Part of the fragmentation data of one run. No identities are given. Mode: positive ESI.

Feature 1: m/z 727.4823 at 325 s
++ (5 to 25%): 188.1020, 254.1420, 725.9604, 221.1402, 298.1666, 344.2507, 366.2664, 313.3070, 300.2306, 723.9445, 243.1492, 357.3372, 210.1139, 117.0892, 322.7463, 333.1850, 85.0960, 276.1559, 107.0680, 322.2464, 265.1635, 178.1073, 725.8380, 419.2290, 134.0841
+++ (25 to 60%): 133.0828, 177.1108, 89.0553, 725.4455, 727.4792, 232.1298, 144.0745, 166.0894
++++ (over 60%): 724.4461, 724.9495

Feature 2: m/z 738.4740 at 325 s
+ (up to 5%): 133.0826, 177.1114, 232.1286, 188.1017, 694.9489, 727.9855, 705.9642, 727.4791, 694.4431, 210.1150, 166.0877, 728.4921, 89.0566, 144.0754, 593.3448
++ (5 to 25%): 735.5228, 735.9968, 736.5052
++++ (over 60%): 738.4742

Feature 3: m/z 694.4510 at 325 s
+ (up to 5%): 692.4717, 133.0836, 177.1098, 89.0556, 221.1377, 144.0751, 691.4961, 683.4587, 265.1647, 683.9580, 199.1240, 313.3074, 188.1017, 178.1135
++ (5 to 25%): 691.9695
++++ (over 60%): 694.4476

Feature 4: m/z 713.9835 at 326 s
+ (up to 5%): 357.3372
++ (5 to 25%): 166.0887, 89.0546, 705.9714, 177.1078, 188.1047, 705.4724, 210.1152, 377.2120, 221.1399, 232.1307, 706.4706, 683.4476, 683.9581, 85.0976, 199.1272, 117.0864, 243.1507, 712.0092, 265.1622
+++ (25 to 60%): 133.0836
++++ (over 60%): 713.9811

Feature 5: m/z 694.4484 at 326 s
+ (up to 5%): 691.4976, 133.0830, 683.4542, 683.9600, 89.0555, 177.1114, 210.1157, 166.0876, 221.1382
++ (5 to 25%): 691.9702, 692.4732
++++ (over 60%): 694.4478

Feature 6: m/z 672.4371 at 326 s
+ (up to 5%): 670.4576, 133.0830, 89.0554, 177.1110, 221.1381, 661.4397, 166.0896, 265.1649, 670.5325, 669.5253, 661.9542, 188.1019
++ (5 to 25%): 669.9556
++++ (over 60%): 672.4353

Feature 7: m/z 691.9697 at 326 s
+ (up to 5%): 313.3058, 87.0393, 689.9949, 344.2510, 661.9445, 309.1873, 254.1512, 571.3391
++ (5 to 25%): 133.0820, 177.1118, 188.1025, 683.4553, 683.9546, 89.0553, 322.2394, 221.1358, 144.0747, 661.4373, 210.1174, 166.0886, 689.4518, 377.2164, 684.4620
++++ (over 60%): 691.9695

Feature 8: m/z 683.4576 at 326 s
++ (5 to 25%): 188.1022, 254.1435, 166.0884, 210.1154, 571.3257, 144.0757, 681.9276, 357.3399, 377.2188, 225.2557, 178.1151, 344.2574, 221.1421, 276.1540, 681.5095, 322.2414, 333.1884, 337.1053, 155.0950, 278.2187, 313.3114, 571.8345, 680.8654, 650.4346, 141.1635, 650.9265, 365.1367, 320.1801
+++ (25 to 60%): 177.1121, 681.4204, 133.0835, 89.0559, 232.1300, 683.4525
++++ (over 60%): 680.4237, 680.9219

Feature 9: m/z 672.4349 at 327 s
+ (up to 5%): 133.0827, 661.4445, 177.1105, 89.0559, 661.9476, 669.5179, 166.0877, 221.1391, 639.9356, 639.4301
++ (5 to 25%): 669.9571, 670.4602
++++ (over 60%): 672.4344

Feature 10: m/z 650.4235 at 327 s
+ (up to 5%): 647.9419, 648.4466, 647.4705, 133.0824, 89.0553, 177.1104, 639.4285, 221.1381, 265.1651, 166.0890, 639.9282, 144.0739
++++ (over 60%): 650.4216

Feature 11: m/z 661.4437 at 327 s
++ (5 to 25%): 276.1580, 377.2172, 144.0746, 188.1007, 659.9106, 254.1470, 232.1277, 210.1168, 313.3090, 221.1373, 322.2435, 628.4070, 117.0879, 344.2516, 628.9028, 357.3365, 366.7681, 366.2713, 549.3206, 134.0875, 549.8297, 657.3590, 657.9177, 421.2409, 168.1069, 659.4900, 629.4108
+++ (25 to 60%): 658.9096, 133.0850, 89.0557, 659.4062, 177.1126, 661.4411, 166.0884
++++ (over 60%): 658.4087

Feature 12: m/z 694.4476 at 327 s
+ (up to 5%): 650.4174, 188.1021, 221.1366, 683.4525, 89.0554, 144.0760, 210.1166, 661.9440, 683.9562, 254.1434, 366.2672, 628.9106, 661.4360, 133.0830, 175.1337, 177.1120, 650.9258, 117.0852, 344.2538, 689.5502, 166.0894, 692.3641, 337.1010, 461.7688, 159.1336, 333.2092, 265.1630, 680.4764
++ (5 to 25%): 692.4952, 691.9796
+++ (25 to 60%): 691.4968
++++ (over 60%): 694.4481

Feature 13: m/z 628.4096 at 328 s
+ (up to 5%): 625.9323, 626.4316, 133.0834, 89.0556, 177.1116, 617.4184, 188.1019, 166.0898, 221.1371, 617.9247
++++ (over 60%): 628.4087

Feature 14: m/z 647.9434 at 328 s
++ (5 to 25%): 639.4305, 89.0553, 232.1278, 144.0750, 254.1432, 344.2518, 188.1027, 221.1389, 617.4157, 298.1688, 645.4368, 166.0869, 366.2677, 617.9215, 505.2972, 265.1648, 276.1562, 618.4198, 645.4664
+++ (25 to 60%): 639.9279, 177.1113, 337.1053, 133.0832
++++ (over 60%): 647.9418

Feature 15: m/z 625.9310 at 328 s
+ (up to 5%): 221.1364, 333.1899, 541.0099, 232.1311, 199.1266, 254.1444, 85.0970, 377.2124, 477.9883, 344.2565, 505.7969
++ (5 to 25%): 624.0332, 133.0822, 617.4174, 89.0561, 617.9170, 177.1123, 144.0758, 188.1022, 166.0874, 618.4161, 505.2935, 540.0005
+++ (25 to 60%): 625.9300, 622.0291
++++ (over 60%): 623.0317

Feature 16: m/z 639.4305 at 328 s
++ (5 to 25%): 166.0867, 606.8965, 210.1154, 639.4383, 144.0752, 188.1063, 527.3071, 221.1363, 232.1275, 322.2420, 97.0979, 313.3140, 344.2518, 146.0912, 243.1537, 269.2787, 635.9448, 276.1517, 333.1874, 607.4090, 527.8168, 199.1290, 334.1903, 99.1120, 415.2439, 131.0641, 377.2230, 87.0396
+++ (25 to 60%): 89.0552, 637.4070, 133.0824, 606.3945, 177.1088
++++ (over 60%): 636.3943, 636.8964

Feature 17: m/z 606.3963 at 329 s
+ (up to 5%): 603.9172, 604.4287, 89.0554, 595.4026, 177.1108, 595.9041, 133.0825, 188.1032, 210.1156, 243.1512, 221.1376, 199.1240, 166.0901
++ (5 to 25%): 603.4440
++++ (over 60%): 606.3951

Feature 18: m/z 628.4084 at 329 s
+ (up to 5%): 626.4305, 625.9322, 133.0839, 617.4144, 166.0889, 188.1035, 144.0757, 210.1150, 177.1132, 618.4208, 617.9164, 232.1295, 595.4017, 89.0560, 254.1418
++++ (over 60%): 628.4087

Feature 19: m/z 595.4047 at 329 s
++ (5 to 25%): 366.2675, 483.2800, 592.8708, 377.2128, 117.0890, 595.4044, 593.3751, 221.1385, 97.0969, 111.1126, 483.7760, 87.0390, 569.3101, 344.7568, 463.2587, 300.2281, 333.1899, 175.0940, 421.2416
+++ (25 to 60%): 210.1178, 166.0899, 254.1437, 144.0753, 232.1296, 592.3675, 85.0966, 276.1558, 322.2445, 344.2591
++++ (over 60%): 89.0547, 133.0832, 188.1017, 177.1111

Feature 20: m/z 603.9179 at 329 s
++ (5 to 25%): 595.9044, 166.0896, 188.1021, 221.1359, 232.1302, 322.2422, 144.0748, 596.4073, 483.7827, 483.2785, 573.8961, 210.1165, 377.2076, 366.2715, 601.4432, 254.1399, 419.2241, 333.1858, 388.2821
+++ (25 to 60%): 133.0829, 89.0560, 177.1110
++++ (over 60%): 603.9185, 595.4042

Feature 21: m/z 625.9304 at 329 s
+ (up to 5%): 144.0765, 541.0084, 221.1347, 276.1564, 540.0093, 344.2484, 89.0543, 166.0882, 210.1133, 477.9912, 617.9226, 188.0992, 558.0120, 245.9395, 613.3412, 232.1279
++ (5 to 25%): 624.0330, 625.9296, 133.0860, 617.4141, 177.1118
+++ (25 to 60%): 622.0285
++++ (over 60%): 623.0326

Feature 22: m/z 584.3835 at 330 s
+ (up to 5%): 581.9057, 133.0835, 582.4067, 89.0556, 177.1117, 573.3912, 573.8960, 166.0893, 461.2638, 232.1296
++++ (over 60%): 584.3824

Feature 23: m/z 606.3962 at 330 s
+ (up to 5%): 603.4440, 603.9176, 604.4206, 603.3136, 133.0831, 89.0547, 144.0735, 188.1035, 604.3198, 166.0913, 210.1163, 595.4083, 177.1133, 232.1266, 377.2133, 573.3887, 595.9045, 483.2810
++++ (over 60%): 606.3953

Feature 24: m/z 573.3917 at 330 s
++ (5 to 25%): 570.8517, 421.2442, 276.1554, 571.4010, 461.2627, 322.2387, 344.2589, 571.3561, 117.0887, 254.1387, 178.1131, 529.3749, 265.1558
+++ (25 to 60%): 188.1026, 177.1101, 210.1158, 166.0881, 144.0735, 377.2157, 570.3623, 232.1265, 333.1877, 221.1364, 573.3951
++++ (over 60%): 133.0831, 89.0561

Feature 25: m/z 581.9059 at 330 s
++ (5 to 25%): 210.1125, 276.1578, 166.0899, 461.2646, 377.2182, 579.3912, 221.1380, 254.1458, 322.2422, 574.3878, 232.1293, 502.3742, 199.1219, 134.0865, 551.3873, 461.7647, 298.1725, 313.3108, 344.2481, 580.3987
+++ (25 to 60%): 133.0831, 573.8923, 89.0561, 177.1110, 188.1030, 501.3735, 144.0751
++++ (over 60%): 581.9042, 573.3918

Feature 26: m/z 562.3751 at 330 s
+ (up to 5%): 133.0830, 207.1354, 560.4172, 89.0546, 177.1105, 559.8925, 551.8775, 221.1396, 267.1580, 144.0748, 199.1228, 551.3767, 155.0983, 298.1386, 251.1238, 207.0975, 439.2526, 188.1031, 210.1172, 266.1469, 102.0636, 124.0776, 166.0911
++ (5 to 25%): 559.4177
++++ (over 60%): 562.3694

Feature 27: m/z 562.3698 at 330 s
+ (up to 5%): 559.4169, 207.1353, 559.8906, 551.3817, 560.3918, 551.8782, 177.1124, 133.0830, 89.0550, 166.0898, 439.2522, 188.1022, 210.1151, 199.1238, 267.1564, 254.1449, 85.0959, 221.1385, 552.3818
++++ (over 60%): 562.3697

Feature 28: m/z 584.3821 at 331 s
+ (up to 5%): 582.4059, 581.9028, 501.3800, 573.3978, 133.0833, 89.0545, 144.0742, 188.1021, 461.2664, 210.1148, 166.0887, 254.1454, 439.2530, 177.1089, 573.8859, 344.2521, 232.1288, 502.3741, 558.0168, 357.3336
++++ (over 60%): 584.3823

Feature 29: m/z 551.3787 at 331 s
++ (5 to 25%): 548.3403, 549.3446, 85.0949, 377.2138, 221.1391, 322.2461, 333.1859, 421.2435, 83.0811, 99.1142, 357.3325, 439.2587, 117.0875, 313.3068, 344.2581, 529.3781, 439.7531, 97.0975, 310.2895, 549.8462, 146.0930, 276.1514, 378.2186
+++ (25 to 60%): 144.0751, 166.0901, 210.1135, 254.1454, 549.3786, 232.1291, 188.1005, 177.1109
++++ (over 60%): 89.0558, 133.0835

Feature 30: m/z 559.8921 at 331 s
++ (5 to 25%): 439.7524, 276.1556, 210.1134, 177.1124, 207.0961, 251.1246, 254.1419, 265.1643, 548.9039, 221.1370, 267.1619, 320.1785, 313.3105, 85.0985, 124.0803, 298.1705, 557.3970, 529.8574, 134.0923
+++ (25 to 60%): 89.0553, 439.2548, 188.1042, 144.0755, 232.1289, 551.8801, 166.0882, 298.1369
++++ (over 60%): 559.8945, 551.3776, 207.1341, 133.0832

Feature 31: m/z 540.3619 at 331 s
+ (up to 5%): 133.0827, 177.1112, 89.0555, 166.0897, 529.3613, 529.8670, 188.1030, 221.1376, 199.1255, 537.8720, 85.0979, 538.3809, 144.0744, 417.2358, 155.1005, 265.1629
++++ (over 60%): 540.3555

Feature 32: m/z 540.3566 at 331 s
+ (up to 5%): 529.3659, 89.0554, 133.0827, 177.1118, 417.2404, 538.3746, 537.8795, 529.8701, 166.0889, 232.1280, 188.1014, 155.0963, 199.1254, 221.1370, 210.1138, 254.1423
++++ (over 60%): 540.3557

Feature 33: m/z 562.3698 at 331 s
+ (up to 5%): 560.3939, 177.1111, 144.0753, 166.0887, 251.1235, 559.8868, 309.2793, 89.0560, 133.0819, 207.0973, 298.1360, 551.3774, 254.1438, 208.1355, 267.1594, 559.4178, 551.8773, 188.1007, 266.1483, 299.1361, 155.0990, 232.1297, 249.1448, 276.1572, 113.1299, 310.2850, 547.4119, 313.3055, 439.2609, 289.1664, 439.7589, 485.3766, 483.3685
++ (5 to 25%): 207.1339
++++ (over 60%): 562.3688

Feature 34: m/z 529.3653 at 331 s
++ (5 to 25%): 232.1278, 322.2426, 325.1301, 269.0659, 381.1925, 421.2411, 377.2161, 221.1364, 300.7306, 344.2532, 527.3263, 252.0556, 331.2190, 525.2869, 169.1918, 210.1173, 298.1620, 151.0739, 83.0818, 99.1148, 107.0657
+++ (25 to 60%): 144.0739, 177.1135, 166.0892, 133.0838, 251.0519, 417.2394, 527.3829
++++ (over 60%): 526.3786, 89.0551, 188.1014

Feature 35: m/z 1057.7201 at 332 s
+ (up to 5%): 1053.7671, 1054.7736, 1055.7826
++++ (over 60%): 1057.7211

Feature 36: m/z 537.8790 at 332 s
++ (5 to 25%): 366.2624, 363.1730, 357.3362, 507.3521, 333.1886, 419.2318, 322.7461, 375.1959
+++ (25 to 60%): 85.0975, 210.1146, 144.0723, 537.8799, 535.3961, 276.1554, 221.1400, 497.2748, 254.1417, 417.7459
++++ (over 60%): 529.3680, 133.0826, 417.2388, 89.0536, 232.1324, 188.1018, 177.1113, 166.0883, 529.8634

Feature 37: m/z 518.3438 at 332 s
+ (up to 5%): 133.0834, 89.0553, 177.1119, 395.2292, 515.8655, 188.1033, 507.3533, 210.1142, 516.3653, 507.8534, 144.0743, 166.0887, 199.1251, 309.2759, 254.1418
++++ (over 60%): 518.3430

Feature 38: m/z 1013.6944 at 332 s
+ (up to 5%): 1009.7404, 1010.7544
++++ (over 60%): 1013.6941

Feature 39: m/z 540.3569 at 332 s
+ (up to 5%): 144.0748, 210.1135, 166.0880, 177.1117, 497.2802, 133.0808, 530.3585, 89.0556, 529.3625, 538.3683, 537.3751, 155.1003, 282.2788, 417.7457, 525.3014, 333.1831, 232.1296, 499.3436, 538.2822, 485.3369, 219.1260, 498.2897, 537.8766, 417.2390
++++ (over 60%): 540.3568

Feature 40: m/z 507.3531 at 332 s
++ (5 to 25%): 210.1148, 377.2094, 505.3523, 85.0970, 333.1880, 310.2850, 504.3208, 419.2254, 421.2423, 187.1479, 265.1687, 371.2403, 155.0976, 221.1400, 482.2633, 395.7299, 505.3975, 473.3137, 481.2568, 504.8182
+++ (25 to 60%): 144.0751, 395.2266, 177.1130, 232.1257, 166.0903, 188.0998, 254.1413
++++ (over 60%): 133.0826, 89.0549

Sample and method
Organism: Homo sapiens
Instrument: maXis
Clinical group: healthy
Material: skin
Title: DrugMetabolism
Tags: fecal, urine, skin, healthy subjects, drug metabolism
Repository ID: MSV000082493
